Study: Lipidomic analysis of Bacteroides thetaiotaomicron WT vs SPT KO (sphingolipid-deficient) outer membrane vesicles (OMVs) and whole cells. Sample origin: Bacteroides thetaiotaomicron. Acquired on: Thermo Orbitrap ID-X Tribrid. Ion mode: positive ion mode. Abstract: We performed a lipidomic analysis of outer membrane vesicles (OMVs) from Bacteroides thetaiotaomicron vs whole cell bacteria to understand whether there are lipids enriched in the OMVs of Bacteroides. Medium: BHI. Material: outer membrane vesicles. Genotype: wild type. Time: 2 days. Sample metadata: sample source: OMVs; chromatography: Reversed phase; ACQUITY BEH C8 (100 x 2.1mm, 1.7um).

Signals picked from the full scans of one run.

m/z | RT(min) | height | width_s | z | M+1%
499.157 | 5.64 | 1.0e5 | 4 | - | -
535.128 | 5.64 | 9.9e4 | 4 | 1 | 26
543.127 | 5.64 | 9.0e4 | 4 | 1 | 20
539.478 | 5.64 | 7.2e4 | 2 | 1 | 35
745.363 | 5.64 | 7.1e4 | 3 | 1 | 50
491.265 | 5.64 | 6.6e4 | 4 | - | -
453.184 | 5.64 | 6.4e4 | 3 | - | -
597.099 | 5.64 | 6.3e4 | 4 | 1 | 26
739.346 | 5.64 | 5.8e4 | 2 | 1 | 35
377.198 | 5.65 | 3.1e5 | 3 | 1 | 19
327.221 | 5.65 | 3.1e5 | 3 | 1 | 18
439.168 | 5.65 | 2.4e5 | 3 | 1 | 24
551.435 | 5.65 | 2.4e5 | 2 | 1 | 34
355.216 | 5.65 | 2.3e5 | 3 | 1 | 19
507.155 | 5.65 | 2.1e5 | 4 | 1 | 24
573.417 | 5.65 | 1.9e5 | 2 | 1 | 38
635.387 | 5.65 | 1.8e5 | 2 | 1 | 37
313.205 | 5.65 | 1.7e5 | 3 | 1 | 15
703.375 | 5.65 | 1.5e5 | 2 | 1 | 34
717.391 | 5.65 | 1.4e5 | 2 | 1 | 49
561.460 | 5.65 | 1.4e5 | 3 | 1 | 28
341.200 | 5.65 | 9.7e4 | 3 | - | -
655.420 | 5.65 | 9.3e4 | 2 | 1 | 33
513.172 | 5.65 | 9.0e4 | 4 | - | -
851.639 | 5.65 | 7.8e4 | 2 | 1 | 44
709.392 | 5.65 | 7.8e4 | 2 | 1 | 38
913.610 | 5.65 | 7.4e4 | 2 | 1 | 60
529.111 | 5.65 | 6.6e4 | 4 | 1 | 25
807.334 | 5.65 | 6.4e4 | 2 | - | -
821.349 | 5.65 | 5.3e4 | 3 | 1 | 37
598.489 | 5.65 | 5.3e4 | 4 | 1 | 47
753.362 | 5.65 | 5.2e4 | 2 | 1 | 40
759.379 | 5.65 | 5.2e4 | 2 | 1 | 44
971.569 | 5.65 | 3.6e5 | 2 | 1 | 55
555.332 | 5.65 | 3.0e5 | 2 | 1 | 25
506.339 | 5.65 | 1.7e5 | 2 | 1 | 28
993.551 | 5.65 | 1.4e5 | 2 | - | -
521.171 | 5.65 | 1.0e5 | 4 | - | -
587.249 | 5.65 | 7.3e4 | 2 | 1 | 20
791.467 | 5.65 | 6.6e4 | 2 | 1 | 49
679.102 | 5.65 | 5.3e4 | 5 | 1 | 33
591.404 | 5.66 | 3.5e5 | 3 | 1 | 33
363.172 | 5.66 | 1.9e5 | 3 | 1 | 21
769.485 | 5.66 | 7.3e4 | 2 | 1 | 46
1029.622 | 5.66 | 6.1e4 | 2 | 1 | 86
251.047 | 5.66 | 5.9e4 | 3 | - | -
467.141 | 5.66 | 5.8e4 | 3 | - | -
513.253 | 5.66 | 5.6e4 | 2 | - | -
581.232 | 5.67 | 1.1e5 | 3 | 1 | 31
328.321 | 5.67 | 9.4e4 | 3 | 1 | 26
595.248 | 5.67 | 6.5e4 | 3 | 1 | 27
554.463 | 5.67 | 5.0e4 | 4 | 1 | 42
573.265 | 5.67 | 1.0e5 | 3 | 1 | 32
404.301 | 5.67 | 8.4e4 | 2 | - | -
577.297 | 5.67 | 8.3e4 | 3 | 1 | 28
665.487 | 5.67 | 5.1e4 | 3 | - | -
649.219 | 5.67 | 5.1e4 | 3 | 1 | 46
542.478 | 5.68 | 3.2e5 | 3 | 1 | 27
409.256 | 5.68 | 1.3e5 | 2 | 1 | 19
369.348 | 5.69 | 1.5e5 | 3 | 1 | 23
667.502 | 5.69 | 1.1e5 | 3 | 1 | 41
784.578 | 5.69 | 5.4e4 | 3 | 1 | 42
771.646 | 5.70 | 2.4e5 | 2 | 1 | 46
740.552 | 5.70 | 7.4e4 | 3 | - | -
266.173 | 5.71 | 4.1e5 | 3 | 1 | 12
244.191 | 5.71 | 3.8e5 | 2 | 1 | 14
424.283 | 5.71 | 2.7e5 | 3 | 1 | 27
242.211 | 5.71 | 2.7e5 | 3 | 1 | 13
444.380 | 5.71 | 2.6e5 | 3 | 1 | 25
243.196 | 5.71 | 2.2e5 | 3 | 1 | 14
211.169 | 5.71 | 1.1e5 | 3 | - | -
221.175 | 5.71 | 9.9e4 | 3 | 1 | 23
259.190 | 5.71 | 9.0e4 | 3 | - | -
696.526 | 5.71 | 8.3e4 | 3 | 1 | 41
294.168 | 5.71 | 7.5e4 | 3 | - | -
256.227 | 5.71 | 5.8e4 | 3 | - | -
245.175 | 5.71 | 5.1e4 | 3 | - | -
636.479 | 5.72 | 2.0e5 | 7 | 2 | 70
652.500 | 5.72 | 1.2e5 | 3 | 1 | 32
306.277 | 5.73 | 2.0e5 | 3 | 1 | 19
608.473 | 5.73 | 7.8e4 | 3 | 1 | 35
406.329 | 5.74 | 1.3e5 | 3 | 1 | 22
338.342 | 5.74 | 1.1e5 | 3 | 1 | 24
425.324 | 5.74 | 1.1e5 | 3 | 1 | 26
356.292 | 5.75 | 2.0e5 | 3 | 1 | 25
334.310 | 5.75 | 1.9e5 | 3 | 1 | 25
323.292 | 5.75 | 1.3e5 | 4 | 1 | 25
525.355 | 5.76 | 6.1e4 | 3 | 1 | 37
523.340 | 5.77 | 6.6e4 | 3 | 1 | 38
297.082 | 5.77 | 5.4e4 | 2 | - | -
676.503 | 5.77 | 1.7e5 | 3 | 1 | 42
755.532 | 5.77 | 6.9e4 | 3 | 2 | 112
733.519 | 5.78 | 1.3e5 | 3 | 2 | 83
711.506 | 5.79 | 2.2e5 | 3 | 2 | 78
458.420 | 5.79 | 6.1e4 | 3 | 1 | 29
679.502 | 5.80 | 3.6e5 | 4 | 1 | 41
689.492 | 5.80 | 2.5e5 | 3 | 2 | 85
381.298 | 5.80 | 1.9e5 | 3 | - | -
645.466 | 5.81 | 4.0e5 | 3 | 2 | 74
667.479 | 5.81 | 3.5e5 | 3 | 2 | 77
542.478 | 5.83 | 7.0e4 | 3 | 1 | 34
564.460 | 5.83 | 2.6e5 | 3 | 1 | 31
544.494 | 5.83 | 2.1e5 | 3 | 1 | 34
962.736 | 5.84 | 6.3e4 | 6 | 1 | 48
389.198 | 5.84 | 5.7e4 | 2 | - | -
321.210 | 5.84 | 5.3e4 | 3 | - | -
309.279 | 5.86 | 9.8e4 | 3 | 1 | 24
1096.793 | 5.87 | 6.8e4 | 3 | 1 | 49
535.401 | 5.87 | 3.4e5 | 3 | 2 | 55
371.101 | 5.88 | 1.1e5 | 2 | 1 | 25
1052.767 | 5.88 | 8.5e4 | 2 | 1 | 46
554.176 | 5.88 | 7.7e4 | 3 | 1 | 45
513.387 | 5.89 | 2.6e5 | 3 | 2 | 59
1008.741 | 5.89 | 8.3e4 | 3 | 1 | 52
964.714 | 5.89 | 9.0e4 | 3 | 1 | 53
536.854 | 5.89 | 5.1e4 | 39 | - | -
470.840 | 5.89 | 5.0e4 | 39 | - | -
491.374 | 5.90 | 2.2e5 | 2 | 2 | 49
293.284 | 5.91 | 6.3e4 | 3 | - | -
298.310 | 5.91 | 6.0e4 | 3 | - | -
359.316 | 5.91 | 2.9e5 | 3 | 1 | 20
469.361 | 5.91 | 1.2e5 | 2 | 2 | 56
920.688 | 5.91 | 1.1e5 | 3 | 1 | 39
397.272 | 5.91 | 8.0e4 | 3 | - | -
739.606 | 5.91 | 6.4e4 | 2 | 1 | 44
690.601 | 5.91 | 5.5e4 | 2 | - | -
341.305 | 5.92 | 3.7e5 | 3 | 1 | 23
553.494 | 5.92 | 1.9e5 | 3 | 1 | 34
876.662 | 5.92 | 1.0e5 | 3 | 1 | 58
447.348 | 5.92 | 7.4e4 | 3 | 2 | 43
665.500 | 5.93 | 1.7e5 | 7 | 2 | 75
832.636 | 5.93 | 1.5e5 | 3 | 1 | 43
377.198 | 5.93 | 6.0e4 | 3 | - | -
666.503 | 5.93 | 5.7e4 | 7 | - | -
491.292 | 5.94 | 2.3e5 | 3 | 1 | 30
788.610 | 5.95 | 1.3e5 | 3 | 1 | 48
343.210 | 5.95 | 1.2e5 | 14 | 1 | 15
483.347 | 5.95 | 5.6e4 | 5 | 1 | 44
744.584 | 5.96 | 1.6e5 | 3 | 1 | 37
717.449 | 5.97 | 5.4e4 | 2 | 1 | 39
700.557 | 5.97 | 1.4e5 | 3 | 1 | 41
681.518 | 5.99 | 3.8e5 | 4 | 1 | 39
656.531 | 5.99 | 1.1e5 | 3 | 1 | 45
612.505 | 6.00 | 9.3e4 | 3 | 1 | 39
482.883 | 6.01 | 1.2e5 | 40 | - | -
690.518 | 6.01 | 8.8e4 | 3 | 1 | 37
568.479 | 6.01 | 7.7e4 | 3 | 1 | 47
351.287 | 6.01 | 1.8e5 | 3 | 1 | 21
564.460 | 6.03 | 3.0e5 | 3 | 1 | 34
594.413 | 6.03 | 1.1e5 | 3 | 1 | 36
524.452 | 6.03 | 5.8e4 | 3 | 1 | 42
428.852 | 6.03 | 5.4e4 | 39 | - | -
371.292 | 6.03 | 3.7e5 | 3 | 1 | 22
542.478 | 6.03 | 8.0e4 | 3 | 1 | 34
299.273 | 6.03 | 7.7e4 | 3 | - | -
1020.777 | 6.05 | 5.5e4 | 8 | 1 | 71
519.406 | 6.06 | 8.6e4 | 6 | 2 | 62
488.899 | 6.06 | 7.0e4 | 39 | - | -
454.867 | 6.07 | 1.4e5 | 76 | - | -
518.854 | 6.07 | 5.0e4 | 39 | - | -
408.381 | 6.09 | 1.3e5 | 2 | 1 | 23
386.399 | 6.09 | 1.2e5 | 3 | 1 | 26
777.480 | 6.09 | 5.9e4 | 2 | - | -
715.500 | 6.09 | 9.1e4 | 3 | 1 | 33
279.159 | 6.09 | 8.9e4 | 3 | - | -
731.465 | 6.09 | 8.7e4 | 4 | 1 | 36
429.240 | 6.10 | 1.0e5 | 3 | 1 | 27
748.585 | 6.11 | 6.0e4 | 2 | 1 | 45
409.293 | 6.11 | 9.1e4 | 4 | 1 | 25
491.350 | 6.12 | 1.8e5 | 3 | 1 | 36
489.334 | 6.12 | 1.6e5 | 3 | 1 | 31
451.357 | 6.12 | 1.0e5 | 3 | 1 | 42
374.282 | 6.12 | 6.5e4 | 3 | - | -
301.289 | 6.12 | 6.4e4 | 3 | 1 | 17
369.352 | 6.13 | 1.0e5 | 3 | 1 | 31
377.248 | 6.13 | 8.2e4 | 3 | 1 | 21
399.230 | 6.13 | 1.7e5 | 3 | 1 | 27
420.912 | 6.14 | 7.8e4 | 40 | - | -
479.211 | 6.14 | 5.8e4 | 15 | - | -
643.489 | 6.15 | 1.1e5 | 3 | 1 | 47
589.492 | 6.15 | 2.9e5 | 4 | 1 | 37
695.023 | 6.15 | 1.4e5 | 8 | - | -
567.510 | 6.15 | 8.5e4 | 5 | 1 | 42
564.460 | 6.17 | 2.1e5 | 3 | 1 | 38
484.856 | 6.17 | 6.3e4 | 39 | - | -
337.308 | 6.17 | 5.6e4 | 3 | - | -
454.851 | 6.18 | 8.5e4 | 40 | - | -
575.434 | 6.19 | 1.1e5 | 4 | 1 | 32
393.298 | 6.20 | 2.6e5 | 3 | 1 | 23
371.316 | 6.20 | 2.4e5 | 3 | 1 | 24
468.867 | 6.21 | 1.5e5 | 40 | - | -
436.340 | 6.21 | 7.3e4 | 3 | 1 | 28
637.306 | 6.21 | 3.8e5 | 3 | 1 | 33
761.485 | 6.21 | 1.7e5 | 3 | 1 | 46
766.440 | 6.21 | 1.2e5 | 3 | 1 | 50
695.359 | 6.21 | 1.2e5 | 3 | 1 | 31
478.839 | 6.21 | 5.2e4 | 38 | - | -
483.323 | 6.23 | 9.2e4 | 3 | 1 | 37
478.368 | 6.24 | 2.6e5 | 3 | 1 | 33
324.326 | 6.24 | 1.3e5 | 3 | 1 | 22
352.321 | 6.24 | 9.2e4 | 3 | 1 | 24
346.308 | 6.24 | 8.3e4 | 3 | 1 | 22
608.465 | 6.24 | 5.8e4 | 3 | 1 | 30
474.884 | 6.25 | 8.7e4 | 39 | - | -
392.881 | 6.25 | 6.5e4 | 40 | - | -
456.299 | 6.25 | 5.8e4 | 12 | - | -
594.471 | 6.25 | 6.2e4 | 4 | 1 | 29
548.427 | 6.26 | 1.3e5 | 7 | - | -
425.215 | 6.26 | 6.6e4 | 41 | - | -
733.481 | 6.27 | 1.7e5 | 3 | 1 | 44
450.873 | 6.27 | 8.5e4 | 50 | - | -
739.498 | 6.27 | 7.9e4 | 3 | 1 | 41
537.355 | 6.27 | 5.5e4 | 2 | - | -
461.255 | 6.28 | 3.2e5 | 13 | 1 | 21
717.516 | 6.28 | 2.2e5 | 3 | 1 | 37
535.397 | 6.28 | 1.1e5 | 3 | - | -
801.468 | 6.28 | 9.4e4 | 3 | 1 | 35
442.868 | 6.28 | 8.2e4 | 39 | - | -
1078.819 | 6.28 | 5.9e4 | 7 | 1 | 67
548.928 | 6.29 | 7.3e4 | 8 | 2 | 40
507.345 | 6.30 | 6.9e4 | 3 | 1 | 32
427.282 | 6.33 | 2.2e5 | 13 | 1 | 31
723.542 | 6.34 | 1.3e5 | 8 | 2 | 75
456.864 | 6.34 | 6.3e4 | 50 | - | -
405.300 | 6.35 | 1.4e5 | 9 | 1 | 29
405.229 | 6.35 | 3.2e5 | 3 | 1 | 20
355.252 | 6.35 | 2.4e5 | 3 | 1 | 18
535.187 | 6.35 | 2.3e5 | 3 | 1 | 22
383.247 | 6.35 | 2.1e5 | 3 | 1 | 17
453.184 | 6.35 | 2.0e5 | 3 | 1 | 21
607.498 | 6.35 | 1.9e5 | 2 | 1 | 36
341.236 | 6.35 | 1.3e5 | 3 | 1 | 21
697.467 | 6.35 | 1.1e5 | 3 | 1 | 52
759.438 | 6.35 | 1.1e5 | 2 | 1 | 34
549.203 | 6.35 | 1.1e5 | 3 | 1 | 24
577.175 | 6.35 | 1.0e5 | 4 | 1 | 25
527.188 | 6.35 | 9.6e4 | 4 | 1 | 31
329.243 | 6.35 | 9.4e4 | 2 | - | -
571.158 | 6.35 | 9.0e4 | 4 | - | -
657.505 | 6.35 | 8.0e4 | 3 | 1 | 52
625.130 | 6.35 | 7.5e4 | 4 | 1 | 32
765.455 | 6.35 | 7.1e4 | 3 | 1 | 40
801.426 | 6.35 | 6.4e4 | 3 | 1 | 42
711.483 | 6.35 | 5.9e4 | 2 | 1 | 40
705.466 | 6.35 | 5.1e4 | 3 | 1 | 44
653.161 | 6.35 | 5.1e4 | 4 | 1 | 41
877.412 | 6.35 | 5.1e4 | 2 | 1 | 34
459.201 | 6.36 | 2.6e5 | 3 | 1 | 23
473.216 | 6.36 | 2.0e5 | 4 | 1 | 24
467.200 | 6.36 | 2.0e5 | 3 | 1 | 27
629.480 | 6.36 | 1.9e5 | 2 | 1 | 43
521.171 | 6.36 | 1.8e5 | 3 | 1 | 24
745.490 | 6.36 | 1.8e5 | 2 | 1 | 47
382.263 | 6.36 | 1.3e5 | 3 | 1 | 23
691.450 | 6.36 | 1.1e5 | 2 | 1 | 44
773.453 | 6.36 | 8.3e4 | 3 | 1 | 48
541.204 | 6.36 | 7.8e4 | 4 | - | -
563.323 | 6.36 | 7.7e4 | 3 | 1 | 26
369.231 | 6.36 | 7.5e4 | 3 | - | -
557.143 | 6.36 | 6.3e4 | 4 | 1 | 30
530.442 | 6.36 | 6.3e4 | 4 | 1 | 34
256.227 | 6.36 | 6.0e4 | 3 | - | -
630.578 | 6.36 | 5.9e4 | 2 | 1 | 52
509.188 | 6.36 | 5.6e4 | 3 | - | -
495.172 | 6.36 | 5.5e4 | 4 | 1 | 35
437.288 | 6.37 | 1.5e5 | 3 | 1 | 27
432.332 | 6.37 | 1.2e5 | 2 | - | -
750.446 | 6.37 | 1.1e5 | 3 | 1 | 51
563.160 | 6.37 | 1.1e5 | 4 | 1 | 24
628.563 | 6.37 | 8.6e4 | 3 | 1 | 41
639.146 | 6.37 | 8.3e4 | 4 | 1 | 34
707.133 | 6.37 | 6.8e4 | 5 | - | -
645.163 | 6.37 | 6.1e4 | 4 | - | -
535.397 | 6.38 | 1.1e5 | 5 | 1 | 34
422.397 | 6.39 | 7.6e4 | 3 | 1 | 22
791.561 | 6.39 | 5.2e4 | 3 | 2 | 69
400.415 | 6.40 | 6.4e4 | 3 | 1 | 34
578.476 | 6.41 | 2.7e5 | 4 | - | -
610.481 | 6.41 | 1.4e5 | 4 | 1 | 39
521.381 | 6.41 | 9.3e4 | 8 | 1 | 35
769.548 | 6.41 | 7.5e4 | 3 | 2 | 81
747.534 | 6.42 | 1.2e5 | 3 | 2 | 71
656.478 | 6.42 | 5.5e4 | 3 | 1 | 40
483.347 | 6.43 | 6.4e4 | 4 | 1 | 41
725.521 | 6.43 | 1.4e5 | 3 | 2 | 90
603.507 | 6.43 | 5.4e4 | 3 | 1 | 35
334.308 | 6.44 | 2.5e5 | 3 | 1 | 22
703.508 | 6.44 | 2.0e5 | 3 | 2 | 76
681.495 | 6.46 | 2.3e5 | 4 | 2 | 79
659.482 | 6.47 | 3.3e5 | 3 | 2 | 69
544.457 | 6.47 | 2.0e5 | 3 | 1 | 27
509.420 | 6.47 | 8.5e4 | 4 | 1 | 31
1136.861 | 6.47 | 5.8e4 | 5 | - | -
678.472 | 6.47 | 5.2e4 | 3 | 1 | 49
637.469 | 6.48 | 3.4e5 | 3 | 2 | 61
392.881 | 6.48 | 6.5e4 | 10 | - | -
615.456 | 6.49 | 3.3e5 | 3 | 2 | 70
439.282 | 6.49 | 1.4e5 | 9 | 1 | 30
425.410 | 6.50 | 1.7e5 | 3 | 1 | 38
431.244 | 6.50 | 1.6e5 | 9 | - | -
731.531 | 6.50 | 1.1e5 | 3 | 1 | 37
747.496 | 6.50 | 9.5e4 | 3 | 1 | 51
355.070 | 6.50 | 5.2e4 | 3 | - | -
593.443 | 6.51 | 3.4e5 | 4 | 2 | 68
577.447 | 6.51 | 1.6e5 | 7 | - | -
838.498 | 6.51 | 1.4e5 | 3 | 1 | 46
571.429 | 6.53 | 3.3e5 | 4 | 2 | 71
568.470 | 6.53 | 3.6e5 | 3 | 1 | 34
429.373 | 6.53 | 5.0e4 | 2 | - | -
549.918 | 6.54 | 2.4e5 | 4 | - | -
228.933 | 6.54 | 3.4e5 | 114 | - | -
346.908 | 6.54 | 1.3e5 | 64 | - | -
468.867 | 6.55 | 2.1e5 | 63 | - | -
406.896 | 6.55 | 1.8e5 | 19 | - | -
752.563 | 6.55 | 1.5e5 | 6 | 2 | 88
905.804 | 6.55 | 1.2e5 | 3 | - | -
484.856 | 6.55 | 9.9e4 | 10 | - | -
485.857 | 6.55 | 9.7e4 | 3 | - | -
442.868 | 6.55 | 9.4e4 | 64 | - | -
496.898 | 6.55 | 7.8e4 | 7 | - | -
248.966 | 6.55 | 7.0e4 | 4 | - | -
527.403 | 6.56 | 3.9e5 | 2 | 2 | 55
505.390 | 6.56 | 2.9e5 | 3 | 2 | 74
474.884 | 6.56 | 1.7e5 | 5 | - | -
454.851 | 6.56 | 1.6e5 | 4 | - | -
234.950 | 6.56 | 1.4e5 | 38 | - | -
369.384 | 6.56 | 1.3e5 | 2 | - | -
478.839 | 6.56 | 1.1e5 | 4 | - | -
414.321 | 6.56 | 1.1e5 | 3 | - | -
226.180 | 6.56 | 1.1e5 | 3 | - | -
420.912 | 6.56 | 1.0e5 | 63 | - | -
992.746 | 6.56 | 1.0e5 | 3 | 1 | 95
594.240 | 6.56 | 1.0e5 | 2 | - | -
260.959 | 6.56 | 9.7e4 | 19 | - | -
262.923 | 6.56 | 9.4e4 | 3 | - | -
340.286 | 6.56 | 9.3e4 | 2 | - | -
714.637 | 6.56 | 9.1e4 | 3 | - | -
422.835 | 6.56 | 8.4e4 | 2 | - | -
509.420 | 6.56 | 8.3e4 | 3 | - | -
440.895 | 6.56 | 7.0e4 | 65 | - | -
432.896 | 6.56 | 6.2e4 | 9 | - | -
336.414 | 6.56 | 6.2e4 | 3 | - | -
296.295 | 6.56 | 3.8e5 | 3 | - | -
268.264 | 6.56 | 3.6e5 | 3 | 1 | 29
400.879 | 6.56 | 3.2e5 | 63 | - | -
254.248 | 6.56 | 3.2e5 | 3 | - | -
240.232 | 6.56 | 2.7e5 | 2 | - | -
504.297 | 6.56 | 2.5e5 | 3 | - | -
339.357 | 6.56 | 2.3e5 | 2 | - | -
414.895 | 6.56 | 2.1e5 | 18 | - | -
332.892 | 6.56 | 2.0e5 | 80 | - | -
324.893 | 6.56 | 1.9e5 | 13 | - | -
386.864 | 6.56 | 1.7e5 | 64 | - | -
552.252 | 6.56 | 1.6e5 | 3 | - | -
256.906 | 6.56 | 1.5e5 | 12 | - | -
364.908 | 6.56 | 1.4e5 | 14 | - | -
572.285 | 6.56 | 1.3e5 | 2 | - | -
566.267 | 6.56 | 1.3e5 | 3 | - | -
288.922 | 6.56 | 1.2e5 | 63 | - | -
536.854 | 6.56 | 9.5e4 | 7 | - | -
518.854 | 6.56 | 9.3e4 | 3 | - | -
488.900 | 6.56 | 9.1e4 | 48 | - | -
265.253 | 6.56 | 7.9e4 | 3 | - | -
284.937 | 6.56 | 7.7e4 | 34 | - | -
417.300 | 6.56 | 7.6e4 | 3 | - | -
460.868 | 6.56 | 7.4e4 | 13 | - | -
372.907 | 6.56 | 7.3e4 | 26 | - | -
670.226 | 6.56 | 6.8e4 | 3 | - | -
428.911 | 6.56 | 6.6e4 | 7 | - | -
299.162 | 6.56 | 5.9e4 | 4 | - | -
522.838 | 6.56 | 5.2e4 | 3 | - | -
483.377 | 6.57 | 2.3e5 | 3 | 2 | 47
490.282 | 6.57 | 2.3e5 | 3 | 1 | 28
270.921 | 6.57 | 1.7e5 | 63 | - | -
701.619 | 6.57 | 1.7e5 | 3 | 1 | 48
558.269 | 6.57 | 1.4e5 | 2 | - | -
707.534 | 6.57 | 1.1e5 | 3 | - | -
608.256 | 6.57 | 1.1e5 | 2 | - | -
634.255 | 6.57 | 1.0e5 | 3 | - | -
845.682 | 6.57 | 1.0e5 | 2 | - | -
226.217 | 6.57 | 1.0e5 | 3 | - | -
436.851 | 6.57 | 8.5e4 | 5 | - | -
494.866 | 6.57 | 6.3e4 | 3 | - | -
467.352 | 6.58 | 1.9e5 | 2 | 1 | 27
302.938 | 6.58 | 1.7e5 | 23 | - | -
428.852 | 6.58 | 8.2e4 | 4 | - | -
470.840 | 6.58 | 7.5e4 | 5 | - | -
637.468 | 6.58 | 6.8e4 | 2 | - | -
396.395 | 6.58 | 6.5e4 | 3 | - | -
507.345 | 6.58 | 4.1e5 | 3 | 1 | 35
844.679 | 6.58 | 9.7e4 | 3 | - | -
949.723 | 6.58 | 8.6e4 | 3 | - | -
615.456 | 6.58 | 7.1e4 | 1 | - | -
312.910 | 6.58 | 6.3e4 | 4 | - | -
461.865 | 6.58 | 6.0e4 | 2 | - | -
504.838 | 6.59 | 7.5e4 | 3 | - | -
427.252 | 6.59 | 5.6e4 | 2 | - | -
904.693 | 6.60 | 1.4e5 | 2 | - | -
360.311 | 6.60 | 8.5e4 | 2 | - | -
592.491 | 6.60 | 1.0e5 | 4 | 1 | 47
